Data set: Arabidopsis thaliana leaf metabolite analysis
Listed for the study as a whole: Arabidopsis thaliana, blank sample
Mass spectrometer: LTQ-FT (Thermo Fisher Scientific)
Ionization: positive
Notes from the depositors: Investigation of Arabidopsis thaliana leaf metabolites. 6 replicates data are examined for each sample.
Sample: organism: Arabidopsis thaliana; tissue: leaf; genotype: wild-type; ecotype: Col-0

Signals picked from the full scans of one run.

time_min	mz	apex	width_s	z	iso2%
50.31	235.182	4.2e4	4	-	-
50.34	1119.726	3.5e4	80	-	-
50.34	824.516	3.1e4	10	-	-
50.34	1081.611	1.7e4	10	-	-
50.41	1256.531	1.6e4	12	-	-
50.43	903.508	2.7e4	8	-	-
50.49	811.919	1.5e4	5	-	-
50.53	1127.691	1.9e4	5	-	-
50.55	847.376	1.9e4	8	-	-
50.55	309.993	9.6e3	13	-	-
50.58	379.039	1.4e4	8	-	-
50.62	376.042	2.0e4	25	-	-
50.64	875.515	2.0e4	18	-	-
50.66	811.418	3.5e4	55	-	-
50.66	609.264	2.3e4	67	-	-
50.66	1175.620	1.9e4	12	-	-
50.66	1109.661	1.6e4	15	-	-
50.66	376.031	7.9e3	7	-	-
50.68	824.516	1.9e4	13	-	-
50.70	830.475	3.7e4	9	-	-
50.81	607.265	3.7e4	12	-	-
50.81	884.537	2.5e4	9	-	-
50.81	861.498	2.4e4	13	-	-
50.87	310.001	2.1e4	5	-	-
50.88	1081.610	2.1e4	8	-	-
50.90	1221.991	1.4e4	19	-	-
50.91	380.032	3.4e4	22	-	-
50.91	1256.531	1.9e4	18	-	-
50.99	1255.532	2.8e4	28	-	-
51.00	307.996	1.2e4	18	-	-
51.02	309.993	1.3e4	26	-	-
51.05	666.604	1.7e4	8	-	-
51.08	1224.714	3.3e4	7	-	-
51.08	310.000	2.8e4	10	-	-
51.09	421.726	3.1e4	7	-	-
51.09	307.996	1.4e4	43	-	-
51.11	1037.668	2.8e4	6	-	-
51.12	236.184	3.5e4	16	-	-
51.12	1180.520	3.0e4	7	-	-
51.14	1212.662	2.3e4	12	-	-
51.15	887.446	4.1e4	10	-	-
51.17	309.004	2.3e4	14	-	-
51.20	828.485	3.2e4	12	-	-
51.20	841.421	1.7e4	9	-	-
51.21	610.296	1.3e4	11	-	-
51.26	861.498	2.4e4	20	-	-
51.26	376.042	1.4e4	4	-	-
51.29	1125.630	2.2e4	20	-	-
51.35	1141.657	4.2e4	13	-	-
51.35	1139.596	1.5e4	6	-	-
51.38	611.287	2.6e4	39	-	-
51.38	953.417	2.4e4	6	-	-
51.38	610.268	1.2e4	8	-	-
51.39	1255.530	2.5e4	6	-	-
51.45	1223.989	1.4e4	13	-	-
51.45	1123.573	1.2e4	17	-	-
51.47	311.995	3.2e4	6	-	-
51.47	889.492	2.9e4	18	-	-
51.47	1127.690	2.1e4	38	-	-
51.47	610.294	1.8e4	6	-	-
51.52	1081.611	1.5e4	25	-	-
51.54	376.042	1.8e4	18	-	-
51.56	236.184	3.6e4	17	-	-
51.59	377.041	1.5e4	22	-	-
51.63	666.604	1.3e4	10	-	-
51.64	609.264	2.2e4	44	1	-
51.65	1141.656	2.0e4	15	-	-
51.65	610.293	1.9e4	8	-	-
51.65	309.993	9.4e3	6	-	-
51.67	378.039	1.3e4	13	-	-
51.67	810.937	9.8e3	12	-	-
51.74	236.184	4.0e4	12	-	-
51.76	1127.690	1.3e4	15	-	-
51.81	874.480	2.3e4	5	-	-
51.81	875.513	2.2e4	5	-	-
51.84	1121.641	2.0e4	9	-	-
51.84	853.551	2.0e4	14	-	-
51.90	1125.631	2.6e4	7	-	-
51.90	857.472	2.4e4	7	-	-
51.90	1109.662	2.0e4	7	-	-
51.91	873.476	4.1e4	14	-	-
51.96	827.491	2.9e4	13	-	-
51.97	890.496	3.0e4	16	-	-
51.99	1121.636	1.9e4	5	1	-
52.00	311.995	4.0e4	30	-	-
52.02	1124.891	1.0e4	7	-	-
52.03	307.996	1.1e4	22	-	-
52.03	1124.774	9.4e3	5	-	-
52.05	376.042	2.1e4	17	-	-
52.06	862.501	1.7e4	7	-	-
52.08	1081.610	2.3e4	14	-	-
52.11	861.497	3.4e4	22	-	-
52.23	765.534	1.3e4	6	-	-
52.26	1082.613	1.2e4	8	-	-
52.29	885.465	1.7e4	14	-	-
52.34	880.539	1.5e4	8	-	-
52.38	886.468	1.2e4	9	-	-
52.38	610.294	1.1e4	7	-	-
52.40	901.472	2.6e4	11	1	-
52.41	611.288	2.5e4	26	-	-
